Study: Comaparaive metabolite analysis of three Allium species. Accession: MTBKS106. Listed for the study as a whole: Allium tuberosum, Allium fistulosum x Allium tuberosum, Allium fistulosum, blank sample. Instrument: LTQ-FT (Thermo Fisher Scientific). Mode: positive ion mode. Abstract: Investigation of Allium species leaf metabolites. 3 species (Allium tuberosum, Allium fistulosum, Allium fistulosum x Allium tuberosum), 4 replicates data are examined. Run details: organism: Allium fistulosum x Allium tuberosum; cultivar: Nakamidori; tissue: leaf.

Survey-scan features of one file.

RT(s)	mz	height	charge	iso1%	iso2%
2112	380.037	2.2e4	-	-	-
2114	309.047	3.8e4	-	-	-
2115	810.934	4.6e4	-	-	-
2115	505.099	4.3e4	-	-	-
2115	249.206	3.1e4	-	-	-
2115	269.809	2.0e4	-	-	-
2117	378.039	4.1e4	-	-	-
2117	381.035	3.7e4	-	-	-
2117	935.331	2.5e4	-	-	-
2117	539.606	2.2e4	-	-	-
2117	241.078	1.7e4	-	-	-
2119	345.133	4.2e4	-	-	-
2119	415.018	2.2e4	-	-	-
2121	223.064	7.4e4	-	-	-
2121	317.090	6.0e4	-	-	-
2121	376.032	2.3e4	-	-	-
2121	378.028	1.9e4	-	-	-
2121	1056.842	1.8e4	-	-	-
2123	810.378	4.0e4	1	44	-
2123	314.269	2.5e4	-	-	-
2123	284.098	2.2e4	-	-	-
2123	265.090	1.9e4	-	-	-
2123	610.305	1.9e4	-	-	-
2125	359.748	2.6e4	-	-	-
2125	609.071	2.6e4	-	-	-
2125	269.813	2.1e4	-	-	-
2127	1202.403	1.0e5	-	-	-
2127	1215.129	8.0e4	1	74	-
2127	559.215	7.4e4	-	-	-
2127	241.076	4.2e4	-	-	-
2127	342.068	4.1e4	-	-	-
2127	325.042	3.1e4	-	-	-
2127	1202.362	2.8e4	-	-	-
2127	933.318	2.7e4	-	-	-
2129	972.906	9.3e4	-	-	-
2129	973.107	6.8e4	-	-	-
2129	223.064	6.7e4	-	-	-
2129	243.071	6.3e4	-	-	-
2129	969.310	2.9e4	-	-	-
2129	972.681	2.6e4	-	-	-
2129	249.206	2.5e4	-	-	-
2129	266.232	2.0e4	-	-	-
2129	810.844	1.8e4	-	-	-
2131	972.305	9.5e4	1	36	-
2131	264.090	5.7e4	-	-	-
2131	1201.399	3.9e4	-	-	-
2131	1214.877	3.7e4	-	-	-
2131	391.109	3.3e4	-	-	-
2131	1215.338	2.6e4	-	-	-
2131	489.037	2.4e4	-	-	-
2131	609.310	2.1e4	-	-	-
2133	1215.881	7.2e4	-	-	-
2133	972.104	5.4e4	-	-	-
2133	242.074	5.2e4	-	-	-
2133	297.082	2.4e4	-	-	-
2133	818.414	1.9e4	-	-	-
2135	1215.631	9.4e4	-	-	-
2135	608.072	6.0e4	-	-	-
2135	962.121	2.8e4	-	-	-
2135	378.029	2.0e4	-	-	-
2137	1056.592	3.6e4	-	-	-
2137	682.090	2.7e4	-	-	-
2137	317.094	1.3e4	-	-	-
2139	609.291	1.1e5	-	-	-
2139	376.032	2.6e4	-	-	-
2139	1495.672	2.2e4	-	-	-
2141	962.796	4.2e4	-	-	-
2141	818.915	1.9e4	-	-	-
2142	142.097	3.1e4	-	-	-
2142	579.118	2.1e4	-	-	-
2144	378.039	3.5e4	-	-	-
2144	327.057	2.8e4	-	-	-
2146	812.419	2.4e4	-	-	-
2146	714.552	1.7e4	-	-	-
2147	242.077	2.5e4	-	-	-
2149	303.123	8.9e4	-	-	-
2149	911.397	4.1e4	-	-	-
2151	266.232	2.7e4	-	-	-
2151	609.240	2.1e4	-	-	-
2153	552.427	1.4e4	-	-	-
2155	142.097	2.4e4	-	-	-
2155	470.357	1.9e4	-	-	-
2156	224.012	7.1e4	-	-	-
2156	309.047	5.6e4	-	-	-
2156	269.810	2.3e4	-	-	-
2156	810.342	1.5e4	-	-	-
2156	327.058	1.3e4	-	-	-
2158	810.375	4.3e4	-	-	-
2158	359.747	1.9e4	-	-	-
2158	359.752	1.7e4	-	-	-
2160	316.093	1.1e5	-	-	-
2162	315.096	4.3e4	-	-	-
2162	775.536	1.5e4	-	-	-
2162	380.023	1.4e4	-	-	-
2164	224.012	6.1e4	-	-	-
2164	600.413	4.9e4	-	-	-
2164	309.998	1.9e4	-	-	-
2168	249.206	3.9e4	-	-	-
2168	489.037	2.4e4	-	-	-
2168	539.621	1.9e4	-	-	-
2170	540.947	7.6e4	-	-	-
2170	1017.526	5.5e4	1	43	-
2170	464.130	2.9e4	-	-	-
2170	961.794	2.7e4	-	-	-
2170	539.609	1.9e4	-	-	-
2170	963.047	1.8e4	-	-	-
2171	317.090	5.5e4	-	-	-
2171	378.039	3.5e4	-	-	-
2171	419.442	1.6e4	-	-	-
2171	378.028	1.6e4	-	-	-
2173	810.844	1.6e4	-	-	-
2173	759.573	1.5e4	-	-	-
2173	338.109	1.4e4	-	-	-
2175	568.428	2.6e4	-	-	-
2175	386.664	2.5e4	-	-	-
2175	818.413	1.7e4	-	-	-
2175	677.388	1.5e4	-	-	-
2177	563.748	5.5e4	2	71	-
2177	659.364	4.4e4	-	-	-
2177	694.402	4.1e4	-	-	-
2177	541.281	3.2e4	-	-	-
2177	578.311	2.5e4	-	-	-
2177	269.812	2.0e4	-	-	-
2177	359.750	2.0e4	-	-	-
2179	142.097	2.7e4	-	-	-
2179	308.001	2.6e4	-	-	-
2179	227.983	1.6e4	-	-	-
2181	1056.341	2.3e4	2	143	-
2181	465.127	2.2e4	-	-	-
2181	215.850	1.7e4	-	-	-
2183	224.012	6.9e4	-	-	-
2183	554.176	2.2e4	-	-	-
2183	539.631	1.7e4	-	-	-
2185	551.425	2.9e4	-	-	-
2185	628.195	2.3e4	-	-	-
2185	963.045	2.1e4	-	-	-
2185	1495.668	1.8e4	-	-	-
2187	480.157	2.8e4	-	-	-
2187	1057.094	2.2e4	-	-	-
2187	198.185	1.3e4	-	-	-
2189	1101.663	1.8e4	-	-	-
2189	595.288	1.7e4	-	-	-
2189	810.343	1.7e4	-	-	-
2190	1120.727	1.7e4	-	-	-
2192	617.420	5.5e4	1	52	-
2192	559.215	4.3e4	-	-	-
2192	378.029	1.8e4	-	-	-
2192	762.492	1.5e4	-	-	-
2192	552.428	1.5e4	-	-	-
2194	254.088	6.3e4	-	-	-
2194	811.381	1.9e4	-	-	-
2194	409.031	1.7e4	-	-	-
2194	391.284	1.6e4	-	-	-
2196	315.096	5.0e4	-	-	-
2196	578.813	1.7e4	-	-	-
2199	316.284	4.9e4	-	-	-
2200	811.437	2.3e4	-	-	-
2202	249.206	9.0e4	-	-	-
2202	435.063	4.8e4	-	-	-
2202	404.206	4.3e4	-	-	-
2202	394.037	4.2e4	-	-	-
2202	376.031	2.3e4	-	-	-
2202	380.023	1.3e4	-	-	-
2204	762.210	7.0e4	-	-	-
2204	764.207	6.7e4	-	-	-
2204	418.222	4.7e4	-	-	-
2205	371.327	6.1e4	-	-	-
2205	1123.676	5.3e4	1	65	-
2205	810.933	4.9e4	-	-	-
2205	505.147	4.4e4	-	-	-
2205	810.876	4.0e4	-	-	-
2209	236.184	4.8e4	-	-	-
2209	389.116	1.8e4	-	-	-
2210	271.188	4.0e4	-	-	-
2212	253.107	7.6e4	-	-	-
2212	280.248	7.4e4	-	-	-
2212	1056.843	2.6e4	-	-	-
2213	267.236	5.4e4	-	-	-
2213	378.039	3.7e4	-	-	-
2213	541.281	3.6e4	-	-	-
2213	1057.094	2.1e4	-	-	-
2214	469.354	5.6e4	-	-	-
2214	591.187	4.8e4	-	-	-
2214	349.131	4.7e4	-	-	-
2214	241.074	2.8e4	-	-	-
2214	266.235	2.3e4	-	-	-
2216	357.014	3.6e4	-	-	-
2216	965.287	3.1e4	-	-	-
2216	315.089	3.0e4	-	-	-
2216	294.264	3.0e4	-	-	-
2216	380.023	1.4e4	-	-	-
2217	1056.342	2.7e4	-	-	-
2217	378.028	2.2e4	-	-	-
2219	207.525	6.7e4	-	-	-
2219	336.968	6.6e4	-	-	-
2219	409.031	1.9e4	-	-	-
2221	1105.798	5.4e4	-	-	-
2221	677.375	4.7e4	-	-	-
2221	1092.068	2.0e4	-	-	-
2222	237.045	7.7e4	-	-	-
2222	1105.548	5.9e4	2	106	-
2222	573.005	4.3e4	-	-	-
2222	1455.756	2.9e4	-	-	-
2222	1106.301	2.8e4	-	-	-
2224	207.525	9.0e4	-	-	-
2224	336.969	7.2e4	-	-	-
2224	278.070	6.2e4	-	-	-
2224	316.285	5.1e4	-	-	-
2224	475.076	4.7e4	-	-	-
2224	284.517	4.1e4	-	-	-
2224	1456.091	3.4e4	-	-	-
2224	238.043	2.0e4	-	-	-
2224	540.605	1.7e4	-	-	-
2226	845.318	9.9e4	1	33	-
2226	213.112	7.4e4	-	-	-
2226	503.068	4.9e4	-	-	-
2226	315.097	4.7e4	-	-	-
2226	962.797	3.6e4	-	-	-
2226	739.105	2.8e4	-	-	-
2226	1092.318	2.8e4	-	-	-
2226	377.995	1.8e4	-	-	-
2226	237.038	1.5e4	-	-	-
2227	653.256	4.6e4	-	-	-
2227	1456.422	2.1e4	-	-	-
2227	380.078	1.6e4	-	-	-
2229	576.264	1.0e5	2	67	-
2229	811.386	1.6e4	-	-	-
2231	213.112	9.3e4	-	-	-
2231	962.045	5.9e4	-	-	-
2231	723.432	5.7e4	-	-	-
2231	869.490	4.7e4	1	51	-
2231	1032.574	3.9e4	-	-	-
2231	1115.474	3.4e4	-	-	-
2231	609.240	1.7e4	-	-	-
2231	811.375	1.5e4	-	-	-
2231	338.109	1.5e4	-	-	-
2232	558.586	3.0e4	-	-	-
2232	380.037	2.7e4	-	-	-
2234	349.085	3.9e4	-	-	-
2234	538.148	1.4e4	-	-	-
2234	464.135	1.3e4	-	-	-
2236	810.935	4.7e4	-	-	-
2238	224.012	6.3e4	-	-	-
2238	315.096	5.2e4	-	-	-
2238	378.039	4.1e4	-	-	-
2238	269.811	1.8e4	-	-	-
2238	269.813	1.7e4	-	-	-
2240	215.849	1.6e4	-	-	-
2242	617.420	5.1e4	1	41	-
2243	235.183	4.8e4	-	-	-
2243	1102.668	1.4e4	-	-	-
2245	1056.842	4.2e4	-	-	-
2245	198.185	1.9e4	-	-	-
2245	359.742	1.8e4	-	-	-
2247	213.112	4.0e4	-	-	-
2247	308.001	3.0e4	-	-	-
2247	612.290	1.4e4	-	-	-
2249	539.619	2.2e4	-	-	-
2249	963.047	2.0e4	-	-	-
2249	775.535	1.8e4	-	-	-
2251	236.184	6.3e4	-	-	-
2251	237.044	4.8e4	-	-	-
2251	610.294	3.9e4	-	-	-
2251	1056.341	3.2e4	-	-	-
2251	315.086	2.2e4	-	-	-
2253	376.031	2.5e4	-	-	-
2254	224.012	6.4e4	-	-	-
2254	810.342	2.1e4	-	-	-
2254	213.112	2.1e4	-	-	-
2256	198.185	1.4e4	-	-	-
2256	539.147	1.3e4	-	-	-
2258	237.044	5.7e4	-	-	-
2258	1408.453	2.4e4	-	-	-
2258	552.428	2.2e4	-	-	-
2260	518.324	6.3e4	-	-	-
2260	845.318	2.6e4	-	-	-
2262	1495.668	2.1e4	-	-	-
2262	1408.783	1.6e4	-	-	-
2265	469.354	4.4e4	-	-	-
2265	961.794	2.9e4	-	-	-
2267	391.111	3.9e4	-	-	-
2267	237.044	3.1e4	-	-	-
2269	224.012	6.4e4	-	-	-
2271	962.546	5.9e4	-	-	-
2271	1056.592	4.0e4	-	-	-
2271	558.586	2.7e4	-	-	-
2271	264.090	1.5e4	-	-	-
2271	629.194	1.5e4	-	-	-
2273	963.049	2.2e4	-	-	-
2273	378.029	1.9e4	-	-	-
2273	625.275	1.4e4	-	-	-
2275	224.012	5.4e4	-	-	-
2275	315.089	3.3e4	-	-	-
2277	537.150	5.0e4	-	-	-
2277	541.281	3.4e4	-	-	-
2277	302.305	3.1e4	-	-	-
2277	826.495	2.1e4	-	-	-
2277	607.266	1.6e4	-	-	-
2277	391.284	1.4e4	-	-	-
2278	463.121	1.4e4	-	-	-
2280	464.135	1.4e4	-	-	-
2282	266.233	3.8e4	1	29	-
2282	142.097	2.0e4	-	-	-
2284	810.377	4.1e4	2	89	-
2284	810.935	4.0e4	-	-	-
2284	359.750	2.3e4	-	-	-
2284	812.420	2.3e4	-	-	-
2284	775.534	1.6e4	-	-	-
2286	224.012	4.7e4	-	-	-
2288	537.149	5.2e4	-	-	-
2288	269.811	1.9e4	-	-	-
2290	330.300	5.1e4	-	-	-
2292	391.109	4.2e4	-	-	-
2292	967.425	3.7e4	-	-	-
2292	539.623	2.5e4	-	-	-
2292	1140.655	1.9e4	-	-	-
2294	297.082	3.1e4	-	-	-
2294	541.282	2.8e4	-	-	-
2294	792.527	2.1e4	-	-	-
2294	142.097	2.1e4	-	-	-
2294	556.172	1.9e4	-	-	-
2296	349.148	3.8e4	-	-	-
2296	743.294	1.7e4	-	-	-
2296	227.983	1.6e4	-	-	-
2298	818.914	1.6e4	-	-	-
2299	660.395	4.1e4	1	32	-
2299	376.032	2.8e4	-	-	-
2299	338.109	1.6e4	-	-	-
2299	775.536	1.4e4	-	-	-
2301	811.373	1.9e4	-	-	-
2301	215.850	1.5e4	-	-	-
2303	609.311	2.2e4	-	-	-
2303	779.541	1.7e4	-	-	-
2303	962.022	1.4e4	-	-	-
2305	224.012	5.7e4	-	-	-
2307	378.039	3.6e4	-	-	-
2307	376.028	2.7e4	-	-	-
2307	309.998	2.4e4	-	-	-
2307	359.745	2.0e4	-	-	-
2307	784.477	1.5e4	-	-	-
2309	845.318	2.7e4	-	-	-
2309	613.165	1.8e4	-	-	-
2309	278.070	1.7e4	-	-	-
2311	377.995	2.6e4	-	-	-
2311	715.275	2.6e4	-	-	-
2313	308.001	2.7e4	-	-	-
2313	207.525	2.4e4	-	-	-
2313	810.843	1.6e4	-	-	-
2314	591.188	4.1e4	-	-	-
2314	965.288	3.2e4	-	-	-
2314	357.014	3.0e4	-	-	-
2314	812.421	2.1e4	-	-	-
2314	519.139	2.0e4	-	-	-
2314	609.240	2.0e4	-	-	-
2314	578.813	1.6e4	-	-	-
2314	963.048	1.5e4	-	-	-
2316	374.040	2.3e4	-	-	-
2316	389.105	1.5e4	-	-	-
2318	962.295	7.0e4	-	-	-
2318	551.425	4.0e4	-	-	-
2318	599.430	2.4e4	-	-	-
2318	600.424	2.1e4	-	-	-
2318	391.284	1.5e4	-	-	-
2321	224.012	6.0e4	-	-	-
2321	762.492	2.1e4	-	-	-
2321	378.029	2.0e4	-	-	-
2323	318.090	1.7e4	-	-	-
2323	775.535	1.6e4	-	-	-
2323	540.938	1.4e4	-	-	-
2325	541.282	4.3e4	-	-	-
2326	142.098	2.5e4	-	-	-
2328	810.935	3.9e4	-	-	-
2328	558.586	3.0e4	3	97	-
2328	359.744	1.9e4	-	-	-
2330	266.233	3.2e4	-	-	-
2330	1057.093	2.6e4	-	-	-
2330	512.273	2.0e4	-	-	-
2330	415.018	1.7e4	-	-	-
2330	612.168	1.4e4	-	-	-
2332	344.316	5.4e4	-	-	-
2332	568.428	3.6e4	-	-	-
2332	315.088	3.3e4	-	-	-
2332	316.088	1.8e4	-	-	-
2332	637.358	1.3e4	-	-	-
2334	236.184	7.1e4	-	-	-
2334	540.605	2.4e4	-	-	-
2334	389.104	1.9e4	-	-	-
2336	249.206	3.8e4	-	-	-
2336	359.747	2.2e4	-	-	-
2337	227.128	7.8e4	-	-	-
2337	315.096	6.0e4	1	11	-
2337	810.878	3.3e4	-	-	-
2337	389.116	2.7e4	-	-	-
2337	463.120	1.6e4	-	-	-
2341	363.100	3.9e4	-	-	-
2341	382.029	2.8e4	-	-	-
2343	249.207	3.2e4	-	-	-
2343	540.939	1.9e4	-	-	-
2343	681.592	1.7e4	-	-	-
2346	315.088	3.9e4	-	-	-
